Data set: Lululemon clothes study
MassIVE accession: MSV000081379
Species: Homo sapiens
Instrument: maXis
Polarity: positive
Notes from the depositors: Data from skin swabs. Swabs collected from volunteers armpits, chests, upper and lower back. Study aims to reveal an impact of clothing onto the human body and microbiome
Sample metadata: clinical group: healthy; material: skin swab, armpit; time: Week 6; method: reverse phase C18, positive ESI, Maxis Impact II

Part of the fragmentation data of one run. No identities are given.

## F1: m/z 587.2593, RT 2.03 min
++++ (> 60 %) at m/z 587.257.
+++ (25–60 %) at m/z 305.078,313.124,458.691.
++ (5–25 %) at m/z 206.027,225.073,258.068,268.068,286.089,298.144,313.098,314.112,317.101,329.108,376.090,410.057,450.678,566.529.

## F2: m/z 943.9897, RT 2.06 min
++++ (> 60 %) at m/z 943.996.
++ (5–25 %) at m/z 233.047,297.103,408.023,512.472,519.284,540.101,567.534,612.681,677.386,767.156,767.769,768.779,769.563,801.973,802.864.
+ (≤ 5 %) at m/z 477.437.

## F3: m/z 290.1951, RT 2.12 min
++++ (> 60 %) at m/z 290.194.
+++ (25–60 %) at m/z 145.046.
++ (5–25 %) at m/z 85.014,85.031,129.103,143.013,145.114,164.013,203.081,224.891,227.049,228.029,230.916,255.035,266.898,271.305,273.043,281.917.

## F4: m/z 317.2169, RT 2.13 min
++++ (> 60 %) at m/z 317.220.
++ (5–25 %) at m/z 106.035,127.083,150.061,172.107,174.102,189.132,190.113,218.086,230.931,251.071,256.130,273.103,275.091,299.163,299.690,303.775,315.189.

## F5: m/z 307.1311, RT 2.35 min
++++ (> 60 %) at m/z 116.023,162.022,179.050,290.111.
+++ (25–60 %) at m/z 76.021,144.005,158.109,164.016,182.045,185.078,205.099,207.045,218.867,245.053,252.896,270.191,281.112,288.929.

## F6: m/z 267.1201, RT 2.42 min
++++ (> 60 %) at m/z 267.121.
+++ (25–60 %) at m/z 200.014,220.035,228.959,259.119.
++ (5–25 %) at m/z 181.034,182.992,183.097,183.116,184.082,207.066,225.032,227.035,227.095,230.931,233.976,250.939,265.138.

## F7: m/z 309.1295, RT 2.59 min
++++ (> 60 %) at m/z 309.132.
+++ (25–60 %) at m/z 289.999.
++ (5–25 %) at m/z 127.077,139.054,140.065,172.998,199.029,201.091,225.142,230.992,250.063,251.119,259.054,269.936,283.283,283.894,286.035,305.371.

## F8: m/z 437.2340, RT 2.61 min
++++ (> 60 %) at m/z 437.237.
++ (5–25 %) at m/z 97.029,97.058,140.070,184.071,201.019,231.019,235.105,237.029,264.108,268.058,272.044,276.036,313.127,321.124,336.058,399.094,413.217.

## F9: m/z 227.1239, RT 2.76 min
++++ (> 60 %) at m/z 227.125.
++ (5–25 %) at m/z 84.963,125.100,181.103,197.051,209.160,218.993.

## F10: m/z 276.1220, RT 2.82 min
++++ (> 60 %) at m/z 111.081.
++ (5–25 %) at m/z 112.085,152.023,166.059,169.054,185.023,210.078,220.084,221.039,228.092,251.106,269.117,270.096,270.104.
+ (≤ 5 %) at m/z 125.022,155.980,167.010,203.033.

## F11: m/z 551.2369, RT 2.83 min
++++ (> 60 %) at m/z 287.128,446.240,551.238.
+++ (25–60 %) at m/z 202.081,241.100,251.109,269.114,270.098,273.027,279.137,292.981,305.144,319.325,337.135,354.179,423.169,424.162,489.244.

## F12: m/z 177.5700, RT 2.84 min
++++ (> 60 %) at m/z 111.079,148.055.
+++ (25–60 %) at m/z 116.962,124.002,129.996,140.961,142.016,142.033,152.068,156.060,157.005,158.014,159.963,160.028,166.059,172.106,175.041,176.023.

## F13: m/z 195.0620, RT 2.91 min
++++ (> 60 %) at m/z 195.063.
++ (5–25 %) at m/z 91.041,93.061,109.066,138.060,158.963,159.103,176.060,176.960,176.979,177.989,178.963,179.099.
+ (≤ 5 %) at m/z 171.193.

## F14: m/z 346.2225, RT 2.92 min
++++ (> 60 %) at m/z 346.221.
++ (5–25 %) at m/z 85.027,167.096,179.038,209.051,232.123,245.031,245.062,252.032,259.083,263.015,269.140,291.939,308.903,321.115,325.199,325.954,329.053.

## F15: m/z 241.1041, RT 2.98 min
++++ (> 60 %) at m/z 241.104.
++ (5–25 %) at m/z 97.062,145.094,198.053,216.965,223.975.

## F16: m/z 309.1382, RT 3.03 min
++++ (> 60 %) at m/z 113.024,120.014,123.079,124.022,125.058,139.047,169.125,170.124,182.070,251.113,266.141,276.033,277.932,284.072,290.142,291.130,307.113,307.148.

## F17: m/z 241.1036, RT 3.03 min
++++ (> 60 %) at m/z 241.104.
+++ (25–60 %) at m/z 137.060,174.997,177.061,189.090,210.152,228.026.
++ (5–25 %) at m/z 153.094,179.107,183.100,188.970,207.063,223.049,225.115.

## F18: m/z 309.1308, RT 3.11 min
++++ (> 60 %) at m/z 309.131.
+++ (25–60 %) at m/z 307.146,307.191.
++ (5–25 %) at m/z 195.068,199.080,227.058,245.063,251.141,254.917,263.038,263.079,283.139,291.164,291.229,293.137,293.322,295.082,302.160.

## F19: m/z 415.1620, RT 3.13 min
++++ (> 60 %) at m/z 303.101.
+++ (25–60 %) at m/z 209.051,216.124,227.061,230.946,245.067,263.076,264.070,302.981,314.963,332.105,365.937,399.196,415.162.
++ (5–25 %) at m/z 200.087,210.057,244.034,386.023.

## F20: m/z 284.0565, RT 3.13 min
++++ (> 60 %) at m/z 261.038.
+++ (25–60 %) at m/z 95.089,99.020,162.119,174.061,183.103,209.048,211.946,243.031,247.065,249.072,251.166,263.083,265.142,267.153,269.135,279.044,280.055.

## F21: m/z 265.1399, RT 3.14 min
++++ (> 60 %) at m/z 265.138.
+++ (25–60 %) at m/z 249.149.
++ (5–25 %) at m/z 165.048,165.091,175.071,207.143,208.121,222.185,228.065,245.892,249.059,256.117,257.026,259.125,263.080,263.142.
+ (≤ 5 %) at m/z 245.305.

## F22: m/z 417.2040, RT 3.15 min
++++ (> 60 %) at m/z 303.098.
+++ (25–60 %) at m/z 166.990,200.072,201.117,288.902,401.165,415.211,417.203.
++ (5–25 %) at m/z 132.102,181.050,189.038,226.927,268.060,291.108,330.109,396.988,397.131,399.203.

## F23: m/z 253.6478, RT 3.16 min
++++ (> 60 %) at m/z 162.022.
+++ (25–60 %) at m/z 76.031,144.013,144.110,145.035,202.136,205.775,211.100,234.948.
++ (5–25 %) at m/z 97.090,111.045,116.017,145.104,164.016,202.112,217.073,217.120,236.946.

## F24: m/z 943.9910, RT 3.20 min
++++ (> 60 %) at m/z 944.003.
+++ (25–60 %) at m/z 435.479.
++ (5–25 %) at m/z 396.846,403.127,411.143,464.103,469.037,507.997,638.165,656.150,684.397,728.983,729.871,772.866,808.727,826.076,839.778,902.071.

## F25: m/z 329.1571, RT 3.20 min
++++ (> 60 %) at m/z 329.155.
++ (5–25 %) at m/z 109.104,113.060,179.051,181.122,237.950,251.084,251.157,256.092,267.071,280.255,291.096,300.059,310.905,312.899,315.359,321.189,327.152.

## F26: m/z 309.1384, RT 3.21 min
++++ (> 60 %) at m/z 309.141.
+++ (25–60 %) at m/z 292.139.
++ (5–25 %) at m/z 99.080,113.060,118.976,121.018,215.144,234.086,245.065,258.081,261.902,273.077,273.126,283.163,289.163,291.135,293.089,304.081.

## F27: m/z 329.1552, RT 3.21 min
++++ (> 60 %) at m/z 329.157.
+++ (25–60 %) at m/z 221.159,260.142,307.058.
++ (5–25 %) at m/z 97.068,195.171,203.025,255.032,258.094,285.009,287.124,288.202,289.047,293.111,294.917,307.941,311.125,327.181.

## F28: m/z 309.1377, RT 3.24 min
++++ (> 60 %) at m/z 291.132,309.133.
+++ (25–60 %) at m/z 121.107,254.047,269.923,273.125.
++ (5–25 %) at m/z 184.099,193.943,208.133,247.080,249.103,251.100,251.981,252.218,265.158,291.075,302.829,307.152.

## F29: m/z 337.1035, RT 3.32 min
++++ (> 60 %) at m/z 337.105.
+++ (25–60 %) at m/z 320.950.
++ (5–25 %) at m/z 191.111,209.114,210.019,215.030,221.079,248.092,272.922,277.126,282.958,300.159,316.882,328.963,333.086,334.021,334.924,335.205.

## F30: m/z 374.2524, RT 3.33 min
++++ (> 60 %) at m/z 374.252.
++ (5–25 %) at m/z 116.016,127.109,135.116,171.143,202.103,204.121,255.060,298.161,368.172.
+ (≤ 5 %) at m/z 99.036,107.087,149.060,167.150,225.240,235.135,243.033,351.114.

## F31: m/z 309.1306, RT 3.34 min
++++ (> 60 %) at m/z 309.132.
+++ (25–60 %) at m/z 256.152,291.123.
++ (5–25 %) at m/z 96.080,117.095,145.013,177.161,185.132,237.124,250.936,255.123,260.196,277.026,293.168,301.084,307.130.
+ (≤ 5 %) at m/z 148.822.

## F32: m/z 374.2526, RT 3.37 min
++++ (> 60 %) at m/z 374.255.
++ (5–25 %) at m/z 85.031,93.068,145.050,149.138,153.127,171.137,204.116,289.155,298.174,351.073.
+ (≤ 5 %) at m/z 141.090,144.103,163.068,167.144,181.157,199.167,257.074.

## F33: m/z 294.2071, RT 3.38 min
++++ (> 60 %) at m/z 294.204.
+++ (25–60 %) at m/z 121.066,133.098,140.112,179.048,224.086,251.915,272.932,284.135.
++ (5–25 %) at m/z 76.024,76.052,86.068,99.078,105.030,151.043,211.100,259.061,276.887.

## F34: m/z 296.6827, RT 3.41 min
++++ (> 60 %) at m/z 162.021.
+++ (25–60 %) at m/z 97.100,107.095,116.014,135.120,144.101,153.132,154.076,179.048,197.076,244.159,255.159,256.165,258.167,259.167,261.081,263.080,295.119.

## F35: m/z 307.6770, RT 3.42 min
++++ (> 60 %) at m/z 85.029,112.037,116.021,155.138,217.939,218.749,232.993,256.158,260.200,277.149.
+++ (25–60 %) at m/z 92.051,115.960,119.086,162.024,195.110,236.114,291.174,301.164.

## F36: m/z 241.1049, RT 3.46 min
++++ (> 60 %) at m/z 241.106.
++ (5–25 %) at m/z 129.053,139.080,174.000,207.137,207.175.

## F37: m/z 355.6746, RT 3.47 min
++++ (> 60 %) at m/z 184.074.
+++ (25–60 %) at m/z 104.109,211.132.
++ (5–25 %) at m/z 102.053,123.028,124.142,134.111,173.079,180.148,184.045,193.111,193.118,211.108,266.099,297.993,299.129,300.132,332.138.

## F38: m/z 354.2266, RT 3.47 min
++++ (> 60 %) at m/z 104.107,354.225.
+++ (25–60 %) at m/z 184.075,211.133.
++ (5–25 %) at m/z 123.028,125.000,127.079,137.100,138.043,193.122,210.097,240.099,268.026,297.124,299.104,299.135,345.917,352.172.

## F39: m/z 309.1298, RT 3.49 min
++++ (> 60 %) at m/z 309.129.
+++ (25–60 %) at m/z 130.053,156.063,162.021,171.126,208.035,208.093,223.124,233.161,254.110.
++ (5–25 %) at m/z 85.030,95.079,123.117,143.027,238.178,256.133,282.938,286.052.

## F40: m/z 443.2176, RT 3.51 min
++++ (> 60 %) at m/z 329.117,443.221.
+++ (25–60 %) at m/z 130.051.
++ (5–25 %) at m/z 168.097,174.100,176.103,179.045,193.899,200.075,209.056,259.103,315.002,331.114,339.866,346.914,360.290,393.197,413.027.

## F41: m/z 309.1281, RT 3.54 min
++++ (> 60 %) at m/z 307.160.
+++ (25–60 %) at m/z 309.129.
++ (5–25 %) at m/z 79.040,85.026,145.063,147.083,152.031,162.020,209.172,211.155,215.059,241.964,247.083,252.133,287.158,296.177,296.949,298.203.

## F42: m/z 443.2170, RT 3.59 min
++++ (> 60 %) at m/z 331.134,443.222.
+++ (25–60 %) at m/z 127.077,167.046,188.024,273.867,330.123,355.321.
++ (5–25 %) at m/z 121.105,219.085,226.108,269.109,282.874,355.224,357.031,365.198,382.232,441.195.

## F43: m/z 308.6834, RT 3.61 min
++++ (> 60 %) at m/z 307.164.
+++ (25–60 %) at m/z 99.079,116.019,162.023.
++ (5–25 %) at m/z 83.086,127.065,143.108,152.034,163.009,163.111,174.097,179.047,185.099,209.119,257.174,286.196,300.182,301.184.

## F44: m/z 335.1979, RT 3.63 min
++++ (> 60 %) at m/z 162.023,318.171.
+++ (25–60 %) at m/z 116.019,144.012,335.198.
++ (5–25 %) at m/z 107.049,129.058,162.964,180.044,215.141,232.167,239.939,247.142,284.783,316.045,317.115,318.112,328.785.

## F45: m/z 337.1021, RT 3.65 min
++++ (> 60 %) at m/z 162.021,337.104.
+++ (25–60 %) at m/z 318.173,335.190.
++ (5–25 %) at m/z 81.069,115.113,118.017,162.065,170.085,179.045,186.144,205.076,215.147,253.143,309.078,317.105,318.251,320.148.

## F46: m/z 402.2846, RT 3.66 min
++++ (> 60 %) at m/z 402.286.
++ (5–25 %) at m/z 121.101,145.039,163.147,177.161,178.159,179.134,205.146,235.062,266.105,288.076,296.123,311.073,325.203,352.121,361.948,385.135,386.214.

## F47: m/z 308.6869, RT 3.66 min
++++ (> 60 %) at m/z 162.028.
+++ (25–60 %) at m/z 101.054,116.016,121.099,123.083,144.934,158.102,180.049,239.096,242.897,250.119,253.105,269.913,286.938,289.142,290.892,301.202,307.168.

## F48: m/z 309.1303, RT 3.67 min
++++ (> 60 %) at m/z 309.132.
+++ (25–60 %) at m/z 179.046.
++ (5–25 %) at m/z 110.075,118.071,123.121,137.054,162.134,221.129,230.889,230.901,245.726,271.056,273.172,279.099,291.113,293.211,300.202,301.897.

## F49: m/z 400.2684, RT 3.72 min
++++ (> 60 %) at m/z 400.269.
++ (5–25 %) at m/z 85.030,99.080,197.155.
+ (≤ 5 %) at m/z 83.052,100.086,144.106,180.156,182.062,203.143,221.151,239.144,239.167,240.164,304.161,323.195,325.217,363.161.

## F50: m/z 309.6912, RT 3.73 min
++++ (> 60 %) at m/z 162.021,221.170.
+++ (25–60 %) at m/z 83.085,85.029,99.081,118.015,119.084,123.113,125.136,158.064,163.139,164.013,167.064,265.249,293.184,297.230,308.177.
++ (5–25 %) at m/z 144.101.

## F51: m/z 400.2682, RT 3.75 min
++++ (> 60 %) at m/z 400.270.
+++ (25–60 %) at m/z 99.082,197.157.
++ (5–25 %) at m/z 91.055,107.044,153.121,198.161,247.080,262.093,295.160,331.391,339.143,349.203,351.081,365.244,367.199,383.874,398.689.

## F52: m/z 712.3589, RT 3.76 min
++++ (> 60 %) at m/z 184.073,712.362.
++ (5–25 %) at m/z 104.106,161.134,183.063,239.853,277.218,335.088,345.155,425.082,452.232,475.247,537.365,565.184,570.028,653.279,675.134,696.322.

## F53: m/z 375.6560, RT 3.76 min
++++ (> 60 %) at m/z 375.658.
+++ (25–60 %) at m/z 184.071,215.083,257.103,333.175.
++ (5–25 %) at m/z 104.096,104.122,151.112,166.068,195.102,235.145,239.107,240.105,246.993,284.861,287.134,351.183,366.673.

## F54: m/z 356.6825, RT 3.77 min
++++ (> 60 %) at m/z 184.074.
+++ (25–60 %) at m/z 104.107,162.021,179.048.
++ (5–25 %) at m/z 99.082,105.109,123.114,137.135,161.131,166.065,181.046,184.046,185.074,198.101,233.949,258.108,268.163,356.679.

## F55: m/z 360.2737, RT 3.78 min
++++ (> 60 %) at m/z 360.277.
+++ (25–60 %) at m/z 179.047,184.075.
++ (5–25 %) at m/z 76.022,85.020,91.053,104.104,107.085,116.912,161.999,162.024,163.023,179.142,180.064,181.042,281.059,283.193,350.689.

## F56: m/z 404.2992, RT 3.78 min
++++ (> 60 %) at m/z 404.302.
++ (5–25 %) at m/z 85.031,95.091,157.044,189.161,250.072,261.145,266.011,299.115,309.207,313.156,331.202,334.184,361.274,364.168,367.184,389.214,402.000.

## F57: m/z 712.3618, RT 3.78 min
++++ (> 60 %) at m/z 184.070.
+++ (25–60 %) at m/z 712.367.
++ (5–25 %) at m/z 104.110,105.106,106.104,145.099,185.083,186.860,232.092,235.169,245.143,253.165,255.206,335.004,477.354,566.970,606.682,637.878.

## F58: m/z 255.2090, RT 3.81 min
++++ (> 60 %) at m/z 255.211.
+++ (25–60 %) at m/z 146.099,252.095.
++ (5–25 %) at m/z 81.078,109.093,147.114,159.107,161.126,181.087,185.129,187.147,191.042,200.149,207.160,217.944,236.913,250.993,253.022.

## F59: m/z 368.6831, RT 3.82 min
++++ (> 60 %) at m/z 184.072.
++ (5–25 %) at m/z 104.103,121.101,146.010,146.964,147.189,185.094,189.030,189.126,206.012,260.132,260.949,275.111,283.119,317.200,324.972,352.242,364.871.

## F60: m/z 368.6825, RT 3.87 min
++++ (> 60 %) at m/z 104.106,184.073.
+++ (25–60 %) at m/z 99.080,105.093,162.022,179.040,183.105,200.039,239.097,271.194,276.198,281.167,282.084,293.082,312.659,330.132,335.173,349.176.

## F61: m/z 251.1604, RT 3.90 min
++++ (> 60 %) at m/z 251.161.
+++ (25–60 %) at m/z 164.026,177.896,195.915,204.945,210.013,211.928,234.949,235.126.
++ (5–25 %) at m/z 85.105,123.061,183.103,215.208,216.924,221.085,233.152,240.096,242.919.

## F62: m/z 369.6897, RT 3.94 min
++++ (> 60 %) at m/z 184.072.
+++ (25–60 %) at m/z 91.058,99.080,147.080,149.036,165.155,167.108,182.128,209.019,308.115,351.226,353.176,368.130.
++ (5–25 %) at m/z 107.087,134.101,163.022,226.914,258.122.

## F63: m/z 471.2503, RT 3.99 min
++++ (> 60 %) at m/z 357.150,471.249.
+++ (25–60 %) at m/z 358.149.
++ (5–25 %) at m/z 97.064,135.122,142.934,145.099,157.084,162.017,196.135,197.134,253.190,254.147,275.204,293.212,311.140,368.218,450.500.

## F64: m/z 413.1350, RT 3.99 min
++++ (> 60 %) at m/z 142.939.
+++ (25–60 %) at m/z 413.137.
++ (5–25 %) at m/z 147.114,158.104,164.912,175.147,183.095,192.065,213.168,214.168,238.168,251.169,254.188,271.214,332.196,345.173,352.179,353.181.

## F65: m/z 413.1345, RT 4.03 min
++++ (> 60 %) at m/z 142.938.
+++ (25–60 %) at m/z 253.192.
++ (5–25 %) at m/z 124.084,136.922,139.049,160.947,189.131,211.131,254.195,255.204,271.193,272.205,275.178,300.127,301.126,311.199,403.678,413.133.

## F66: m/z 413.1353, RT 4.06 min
++++ (> 60 %) at m/z 142.939.
++ (5–25 %) at m/z 122.026,131.081,145.104,161.133,162.070,171.154,184.120,198.135,254.197,271.148,282.121,283.149,293.207,300.126,345.136,377.238,413.134.

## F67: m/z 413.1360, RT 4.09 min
++++ (> 60 %) at m/z 142.940,413.133.
+++ (25–60 %) at m/z 160.947.
++ (5–25 %) at m/z 125.064,142.910,171.102,195.121,233.079,253.194,271.205,273.208,308.203,311.203,317.172,396.254,404.211,410.283,411.210.

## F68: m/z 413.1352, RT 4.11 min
++++ (> 60 %) at m/z 142.939.
+++ (25–60 %) at m/z 262.995,275.196,302.141,413.134.
++ (5–25 %) at m/z 159.115,161.093,169.104,179.104,191.180,215.189,223.078,256.216,300.121,340.067,353.173,354.174,398.243.

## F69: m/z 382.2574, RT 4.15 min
++++ (> 60 %) at m/z 382.259.
++ (5–25 %) at m/z 85.011,85.028,99.044,99.080,107.051,175.152,184.071,196.074,197.017,239.168,245.015,267.061,313.043,324.208,331.013,367.179,380.213.

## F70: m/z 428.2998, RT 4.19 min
++++ (> 60 %) at m/z 428.302.
++ (5–25 %) at m/z 85.028,99.080,109.098,111.085,145.049,165.124,215.021,234.959,250.117,253.193,259.106,277.090,283.079,283.169,284.938,413.060,413.136.

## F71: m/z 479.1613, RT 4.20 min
++++ (> 60 %) at m/z 443.136.
+++ (25–60 %) at m/z 190.951,271.204,343.134,407.122,427.141,445.159,446.156,459.263,461.152,462.153,463.166,479.163.
++ (5–25 %) at m/z 151.110,327.169,345.173,363.177,464.168.

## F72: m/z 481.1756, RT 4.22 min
++++ (> 60 %) at m/z 190.952,443.140,445.153.
+++ (25–60 %) at m/z 172.944,208.967,271.212,311.185,329.176,347.191,365.196,427.150,428.158,446.165,447.147,461.153,463.170,464.174,479.159.

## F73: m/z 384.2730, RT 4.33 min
++++ (> 60 %) at m/z 384.268.
+++ (25–60 %) at m/z 90.944,175.094,179.182,189.142,205.158,206.164,241.174,283.276,327.213,382.236.
++ (5–25 %) at m/z 95.085,123.116,177.161,189.168,246.045,250.151,267.146.

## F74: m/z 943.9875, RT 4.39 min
++++ (> 60 %) at m/z 943.991.
++ (5–25 %) at m/z 181.087,192.095,300.846,385.084,385.127,467.041,480.483,520.264,577.325,607.221,614.738,637.203,735.189,795.387,824.238,909.243,940.389.
